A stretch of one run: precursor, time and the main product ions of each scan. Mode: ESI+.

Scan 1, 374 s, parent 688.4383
# peak_mz	Height
688.430	1.000
685.951	0.333
686.452	0.169
177.112	0.137
133.086	0.133
685.423	0.111
89.060	0.098
677.439	0.064
221.137	0.059
243.149	0.057
257.248	0.042
677.942	0.041
684.437	0.041
265.164	0.035
199.127	0.033
254.145	0.027
301.274	0.024
678.444	0.024
166.090	0.020
87.045	0.020
333.190	0.019
85.102	0.017
155.102	0.017
678.398	0.016
213.221	0.015
298.173	0.015
161.119	0.015
277.095	0.014
307.268	0.014
99.118	0.014
117.091	0.014
134.089	0.013
310.194	0.013
507.279	0.013

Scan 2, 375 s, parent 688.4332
# peak_mz	Height
688.429	1.000
685.951	0.356
686.453	0.298
133.087	0.107
685.425	0.093
177.112	0.083
89.059	0.071
221.138	0.052
243.151	0.049
677.438	0.046
677.943	0.032
199.124	0.027
210.115	0.026
265.164	0.024
85.100	0.021
257.249	0.019
678.442	0.019
155.098	0.019
684.445	0.016
254.143	0.015
377.212	0.014
213.221	0.013
124.082	0.013
294.213	0.013
188.106	0.013
169.192	0.012
178.116	0.012
175.097	0.012
301.275	0.011
166.090	0.011
307.263	0.010
283.218	0.010
83.086	0.010
131.070	0.010
168.107	0.009
87.044	0.009

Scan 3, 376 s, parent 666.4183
# peak_mz	Height
666.417	1.000
663.936	0.276
664.439	0.218
133.085	0.101
89.060	0.081
177.114	0.062
663.408	0.056
221.139	0.054
199.124	0.054
663.461	0.054
655.425	0.053
655.927	0.032
155.099	0.029
265.166	0.026
656.429	0.022
243.153	0.021
257.246	0.016
316.226	0.016
254.147	0.015
213.221	0.014
166.088	0.013
87.043	0.012
232.129	0.012
582.365	0.012
131.070	0.011
633.415	0.011
134.091	0.011
169.195	0.011
85.100	0.011
188.103	0.010
309.192	0.010
127.149	0.010
301.280	0.010
276.155	0.009
323.266	0.009
294.209	0.009

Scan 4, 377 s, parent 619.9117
# peak_mz	Height
619.912	1.000
540.007	0.935
89.060	0.718
133.085	0.559
177.112	0.427
558.015	0.405
245.937	0.350
393.969	0.338
611.401	0.335
477.992	0.335
287.948	0.316
475.994	0.311
246.919	0.304
247.931	0.290
455.990	0.284
243.940	0.248
289.943	0.245
351.958	0.244
269.936	0.226
331.955	0.221
316.220	0.201
617.422	0.192
290.927	0.185
267.942	0.182
611.903	0.171
221.140	0.162
413.978	0.157
311.949	0.152
244.928	0.151
199.124	0.147
329.959	0.146
415.975	0.142
373.967	0.137
248.923	0.132
617.936	0.129
338.239	0.128

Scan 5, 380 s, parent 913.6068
# peak_mz	Height
913.606	1.000
909.651	0.033
910.657	0.020
133.083	0.009
89.059	0.009
911.626	0.008
910.582	0.008
215.128	0.006
911.484	0.006

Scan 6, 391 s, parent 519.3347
# peak_mz	Height
517.371	1.000
519.332	0.286
133.086	0.029
89.060	0.025
516.326	0.021
177.111	0.020

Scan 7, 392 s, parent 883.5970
# peak_mz	Height
883.594	1.000
881.600	0.027
879.630	0.016
879.545	0.014
89.061	0.013
527.318	0.012
879.047	0.011
879.502	0.011
881.546	0.011
155.104	0.010
880.498	0.010
184.075	0.009
215.123	0.009
177.114	0.008
117.093	0.008
848.496	0.008
192.138	0.007
531.348	0.007
554.324	0.007
794.835	0.007
412.677	0.007
515.372	0.007
733.499	0.007
868.703	0.007
133.090	0.007
361.194	0.007
524.375	0.007
843.460	0.007
491.809	0.007
517.781	0.007
180.114	0.006
451.213	0.006
681.428	0.006
709.468	0.006
833.443	0.006
394.303	0.006

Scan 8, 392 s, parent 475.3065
# peak_mz	Height
473.345	1.000
475.306	0.424
89.059	0.083
133.085	0.078
472.795	0.044
177.112	0.039
472.296	0.036
199.126	0.029
325.280	0.024

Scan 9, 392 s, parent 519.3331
# peak_mz	Height
517.372	1.000
519.331	0.891
89.058	0.122
516.322	0.100
133.085	0.083
325.273	0.083
516.826	0.053
307.264	0.035
144.076	0.030
177.117	0.027
111.119	0.026
188.106	0.025
254.150	0.024
169.196	0.023

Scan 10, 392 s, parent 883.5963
# peak_mz	Height
883.595	1.000
879.640	0.039
880.654	0.018
881.588	0.013
880.020	0.011
880.560	0.011
133.086	0.008
521.352	0.008
229.142	0.007
879.540	0.007
231.123	0.006
722.452	0.006
876.595	0.006
85.099	0.006
648.400	0.006
307.271	0.006
394.205	0.006
861.190	0.006
199.134	0.006
215.131	0.006
877.185	0.005
422.283	0.005
881.898	0.005
427.334	0.005
436.249	0.005

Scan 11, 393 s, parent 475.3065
# peak_mz	Height
475.306	1.000
473.346	0.907
89.060	0.160
177.112	0.074
133.087	0.067
472.796	0.061
472.294	0.059
87.043	0.057
276.155	0.045
325.276	0.045
99.117	0.037
221.140	0.034
166.095	0.031
168.114	0.030
155.100	0.029
326.277	0.023
85.102	0.023
124.087	0.022
213.222	0.022
464.828	0.022
367.256	0.021
185.145	0.020
189.045	0.019

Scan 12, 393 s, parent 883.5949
# peak_mz	Height
883.597	1.000
879.634	0.018
880.557	0.017
881.606	0.013
880.631	0.010
177.109	0.010
879.566	0.009
113.132	0.009
880.075	0.008
881.553	0.008
289.119	0.007
594.875	0.006
271.139	0.006
880.491	0.006
682.396	0.006
392.732	0.006
549.385	0.006
293.211	0.005
581.344	0.005
173.133	0.005
321.243	0.005
367.198	0.005

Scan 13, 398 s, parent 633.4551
# peak_mz	Height
633.455	1.000
631.436	0.044
630.432	0.036
133.085	0.031
89.062	0.016
629.881	0.011
613.347	0.011
629.905	0.010
85.103	0.009
87.041	0.008
131.068	0.008
221.129	0.008
117.093	0.008
177.106	0.007
103.044	0.007
299.249	0.007
307.262	0.007
537.297	0.006
630.888	0.006
233.077	0.006
90.062	0.006
312.199	0.006
103.077	0.005
111.120	0.005
377.715	0.005
629.441	0.005
169.198	0.005
201.119	0.005
354.223	0.005
630.940	0.005

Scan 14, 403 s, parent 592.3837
# peak_mz	Height
589.429	1.000
592.381	0.765
590.431	0.437
89.060	0.090
133.085	0.090
177.113	0.071
589.892	0.061
85.102	0.029
581.394	0.025
395.372	0.020

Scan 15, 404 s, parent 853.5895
# peak_mz	Height
853.584	1.000
849.634	0.020
227.126	0.013
850.641	0.013
89.060	0.013
245.141	0.012
133.083	0.011
851.566	0.011
849.572	0.009
215.131	0.009
184.071	0.008
850.591	0.007
400.228	0.007
849.483	0.007
177.110	0.007
101.060	0.006
545.337	0.006
839.520	0.006
209.130	0.006
257.136	0.006
553.325	0.005
851.501	0.005
850.509	0.005

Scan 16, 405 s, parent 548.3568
# peak_mz	Height
545.402	1.000
548.352	0.975
546.405	0.417
133.085	0.141
89.060	0.103
177.111	0.078
85.102	0.047
545.851	0.045
221.137	0.035
99.117	0.031
188.105	0.024
271.265	0.024
144.078	0.024
175.096	0.020

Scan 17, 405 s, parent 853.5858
# peak_mz	Height
853.585	1.000
849.634	0.029
849.567	0.010
849.522	0.010
851.530	0.010
215.126	0.009
199.132	0.007
89.060	0.007
659.477	0.007
851.612	0.006
145.103	0.005
436.277	0.005

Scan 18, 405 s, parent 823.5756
# peak_mz	Height
823.573	1.000
820.016	0.033
821.557	0.027
819.508	0.021
819.636	0.021
821.507	0.017
819.433	0.011
820.504	0.011
807.530	0.009
805.530	0.008
821.009	0.008
184.068	0.007
215.124	0.007
499.333	0.007
820.618	0.006
821.614	0.006
211.135	0.006
270.309	0.006
456.358	0.006
225.114	0.005
311.230	0.005
281.140	0.005

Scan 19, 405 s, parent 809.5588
# peak_mz	Height
809.559	1.000
805.608	0.019
133.087	0.015
806.491	0.012
807.571	0.012
89.062	0.011
805.513	0.011
806.610	0.011
807.524	0.008
805.987	0.007
801.514	0.006
808.000	0.006
593.374	0.005
269.178	0.005
780.015	0.005

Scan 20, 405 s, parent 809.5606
# peak_mz	Height
809.559	1.000
805.611	0.022
807.536	0.016
806.610	0.015
806.500	0.012
806.011	0.012
89.058	0.011
805.512	0.011
215.129	0.009
780.523	0.006
133.085	0.006
177.115	0.006

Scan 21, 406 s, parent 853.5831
# peak_mz	Height
853.584	1.000
849.632	0.020
133.084	0.014
850.633	0.011
851.535	0.010
850.487	0.009
850.586	0.007
89.060	0.006
145.086	0.006
839.561	0.006
184.069	0.006
526.340	0.006
851.662	0.006

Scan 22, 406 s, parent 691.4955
# peak_mz	Height
691.493	1.000
687.941	0.119
688.448	0.059
689.478	0.045
687.437	0.038
688.936	0.030
689.435	0.026
89.061	0.024
177.110	0.018
133.082	0.011
134.089	0.010
189.111	0.010
688.513	0.009
109.099	0.008
675.469	0.008
687.875	0.008
689.925	0.008
675.443	0.008
215.129	0.007
330.235	0.007
467.341	0.007
481.355	0.007
276.158	0.007
210.123	0.007
658.407	0.007
85.098	0.007
654.450	0.007
532.656	0.006
664.418	0.006
198.186	0.006
227.128	0.006
176.154	0.006
290.741	0.006
323.242	0.006
385.268	0.006
399.238	0.006

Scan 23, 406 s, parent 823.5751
# peak_mz	Height
823.574	1.000
820.022	0.030
821.561	0.027
820.506	0.026
819.520	0.018
184.073	0.015
820.630	0.013
819.617	0.011
89.060	0.010
133.089	0.009
199.136	0.008
821.037	0.008
821.410	0.007
163.078	0.006
355.283	0.006
659.942	0.006
547.328	0.006
523.249	0.005
537.031	0.005

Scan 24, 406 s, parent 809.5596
# peak_mz	Height
809.559	1.000
805.610	0.031
806.610	0.022
807.465	0.013
133.086	0.013
805.518	0.011
806.007	0.011
807.540	0.010
808.050	0.008
117.092	0.006
215.130	0.006
227.204	0.006
806.989	0.005

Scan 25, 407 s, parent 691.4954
# peak_mz	Height
691.496	1.000
687.938	0.187
688.447	0.089
89.061	0.053
689.477	0.040
687.445	0.032
688.941	0.031
133.087	0.031
221.141	0.016
175.113	0.012
323.250	0.011
177.109	0.010
161.117	0.009
166.093	0.009
688.545	0.009
155.100	0.008
135.105	0.008
286.213	0.008
127.152	0.008
103.076	0.008
176.103	0.008
227.208	0.008
283.261	0.008
378.215	0.007
137.130	0.007
297.245	0.007
683.934	0.007
295.267	0.007
399.255	0.006
213.114	0.006
146.104	0.006
203.139	0.006
257.249	0.006
324.213	0.006
365.237	0.006
455.339	0.006

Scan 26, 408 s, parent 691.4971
# peak_mz	Height
691.497	1.000
687.942	0.119
688.444	0.081
688.940	0.051
687.444	0.032
689.474	0.027
89.060	0.023
133.084	0.021
177.112	0.019
689.422	0.019
133.103	0.011
188.106	0.009
254.148	0.009
285.285	0.008
666.904	0.008
184.076	0.007
689.966	0.007
231.172	0.007
352.251	0.007
127.149	0.007
133.056	0.007
323.234	0.007
688.887	0.006
134.089	0.006
227.125	0.006
647.418	0.006
675.455	0.006
463.246	0.006
215.128	0.005
243.120	0.005
397.248	0.005
471.327	0.005
95.085	0.005
213.147	0.005
117.099	0.005
261.174	0.005

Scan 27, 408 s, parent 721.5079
# peak_mz	Height
721.508	1.000
89.059	0.024
133.085	0.021
719.483	0.013
719.407	0.013
184.074	0.010
215.130	0.008
718.432	0.008
221.140	0.007
177.112	0.007
717.949	0.007
199.128	0.007
80.055	0.006
717.487	0.006
713.473	0.005
661.442	0.005
701.443	0.005

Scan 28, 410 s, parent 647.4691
# peak_mz	Height
647.470	1.000
643.917	0.167
644.415	0.139
89.059	0.067
133.085	0.038
645.417	0.036
644.912	0.035
177.114	0.021
221.141	0.018
643.410	0.017
645.459	0.017
117.092	0.013
283.262	0.013
178.115	0.012
211.114	0.011
285.277	0.011
81.068	0.010
188.107	0.010
301.219	0.010
265.160	0.010
333.191	0.008
644.507	0.008
627.358	0.007
137.128	0.007
330.237	0.007
622.375	0.006
232.130	0.006
239.152	0.006
175.094	0.006
419.235	0.006
278.100	0.006

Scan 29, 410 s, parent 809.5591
# peak_mz	Height
809.560	1.000
805.609	0.019
805.516	0.011
807.541	0.008
806.556	0.008
806.625	0.008
215.125	0.006
806.014	0.005
807.470	0.005

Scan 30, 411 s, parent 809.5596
# peak_mz	Height
809.560	1.000
805.607	0.019
806.611	0.013
807.542	0.012
807.456	0.007
805.519	0.007
133.086	0.005

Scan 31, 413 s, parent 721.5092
# peak_mz	Height
721.507	1.000
719.484	0.009
719.412	0.007
718.447	0.007
717.954	0.007
133.085	0.007
718.489	0.005

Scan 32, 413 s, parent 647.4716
# peak_mz	Height
647.471	1.000
643.915	0.146
644.420	0.107
89.060	0.035
644.918	0.035
283.263	0.033
645.464	0.031
133.087	0.022
645.424	0.021
643.421	0.015
644.520	0.009
183.211	0.009
221.139	0.008
645.538	0.007
177.110	0.007
645.347	0.006
178.119	0.006
627.486	0.006
639.378	0.006
207.053	0.006
286.218	0.006
177.084	0.005
184.071	0.005
254.143	0.005
435.276	0.005
309.277	0.005

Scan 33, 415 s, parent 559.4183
# peak_mz	Height
559.418	1.000
556.364	0.112
283.264	0.071
555.865	0.065
556.864	0.049
133.086	0.036
89.061	0.031
557.386	0.017
177.112	0.013
85.102	0.012
188.106	0.012
99.118	0.010
284.270	0.009
124.080	0.008
265.168	0.008
113.131	0.008
221.138	0.008
286.211	0.008
329.306	0.008
97.103	0.007
205.131	0.007
286.718	0.007
131.105	0.006
232.142	0.006
254.141	0.006
95.083	0.006
178.116	0.006
147.102	0.005
227.129	0.005
473.304	0.005
183.210	0.005
534.314	0.005
117.091	0.005
309.286	0.005

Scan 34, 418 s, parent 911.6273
# peak_mz	Height
911.628	1.000
907.601	0.048
908.604	0.028
907.674	0.026
909.614	0.016
908.706	0.008
909.568	0.008
909.679	0.005

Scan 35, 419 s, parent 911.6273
# peak_mz	Height
911.628	1.000
907.595	0.053
908.603	0.039
907.678	0.036
909.596	0.024
908.694	0.006

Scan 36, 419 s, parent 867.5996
# peak_mz	Height
867.600	1.000
863.563	0.034
865.580	0.019
864.653	0.018
864.573	0.018
134.089	0.006

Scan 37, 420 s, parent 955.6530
# peak_mz	Height
955.654	1.000
951.621	0.093
952.625	0.055
951.695	0.030
953.632	0.023
952.701	0.019
953.752	0.006

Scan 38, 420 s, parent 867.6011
# peak_mz	Height
867.601	1.000
864.574	0.032
863.564	0.029
863.639	0.022
865.574	0.015
864.651	0.014
865.637	0.008

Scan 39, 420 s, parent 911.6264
# peak_mz	Height
911.627	1.000
907.594	0.048
908.597	0.036
907.673	0.026
908.672	0.018
909.586	0.011
89.062	0.005

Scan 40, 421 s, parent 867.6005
# peak_mz	Height
867.603	1.000
863.568	0.031
864.575	0.025
863.654	0.017
865.573	0.013
864.642	0.013
